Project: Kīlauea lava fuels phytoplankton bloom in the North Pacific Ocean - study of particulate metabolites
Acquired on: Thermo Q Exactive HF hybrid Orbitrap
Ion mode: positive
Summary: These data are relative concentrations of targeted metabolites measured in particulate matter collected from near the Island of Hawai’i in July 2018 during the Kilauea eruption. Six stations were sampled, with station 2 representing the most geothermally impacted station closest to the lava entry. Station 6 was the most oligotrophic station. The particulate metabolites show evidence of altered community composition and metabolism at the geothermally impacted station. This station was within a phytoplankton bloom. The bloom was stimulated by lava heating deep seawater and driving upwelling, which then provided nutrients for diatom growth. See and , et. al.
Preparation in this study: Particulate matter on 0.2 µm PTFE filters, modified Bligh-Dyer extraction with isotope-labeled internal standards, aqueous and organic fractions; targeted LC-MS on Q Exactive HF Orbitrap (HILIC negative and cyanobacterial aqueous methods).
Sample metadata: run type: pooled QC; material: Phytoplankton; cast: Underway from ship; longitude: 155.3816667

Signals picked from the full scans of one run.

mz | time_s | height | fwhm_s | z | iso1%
160.9836 | 426 | 3.4e4 | 6 | - | -
111.0206 | 427 | 8.8e5 | 5 | - | -
456.2747 | 427 | 3.3e5 | 3 | 1 | 30
90.0088 | 427 | 4.4e4 | 2 | - | -
223.1379 | 429 | 1.4e5 | 3 | - | -
222.5748 | 429 | 6.3e4 | 10 | - | -
102.0426 | 429 | 4.8e4 | 11 | - | -
171.1015 | 429 | 3.7e4 | 6 | - | -
123.0459 | 430 | 1.9e5 | 21 | - | -
148.1058 | 430 | 1.8e5 | 3 | - | -
157.0858 | 430 | 3.8e4 | 3 | - | -
112.5198 | 430 | 3.7e4 | 8 | - | -
185.1171 | 430 | 3.4e4 | 6 | - | -
141.9835 | 430 | 9.5e4 | 3 | - | -
103.0344 | 430 | 4.3e4 | 9 | - | -
90.0088 | 431 | 4.2e4 | 5 | - | -
111.0205 | 432 | 8.7e5 | 2 | - | -
315.1580 | 432 | 4.0e4 | 2 | - | -
147.0078 | 432 | 3.4e4 | 20 | - | -
102.0425 | 432 | 5.3e4 | 5 | - | -
637.3078 | 433 | 5.8e4 | 2 | - | -
95.0496 | 433 | 2.7e5 | 3 | 1 | 7
141.9835 | 433 | 1.0e5 | 2 | - | -
171.0345 | 434 | 8.5e5 | 364 | - | -
303.8838 | 434 | 6.2e4 | 13 | - | -
156.9907 | 434 | 4.4e5 | 16 | - | -
94.5459 | 434 | 1.4e5 | 7 | - | -
112.5198 | 434 | 3.5e4 | 3 | - | -
212.1645 | 435 | 1.9e5 | 2 | 1 | 14
141.9835 | 435 | 1.0e5 | 1 | - | -
99.0141 | 435 | 8.0e4 | 10 | - | -
217.1435 | 435 | 3.6e4 | 2 | - | -
230.1751 | 435 | 1.4e5 | 2 | - | -
158.1540 | 435 | 1.4e5 | 47 | - | -
170.4693 | 435 | 4.0e4 | 24 | - | -
199.1329 | 435 | 4.0e4 | 6 | - | -
337.1434 | 435 | 4.1e4 | 2 | - | -
141.9834 | 436 | 8.3e4 | 3 | - | -
99.0141 | 437 | 6.4e4 | 8 | - | -
711.0698 | 437 | 3.9e4 | 74 | - | -
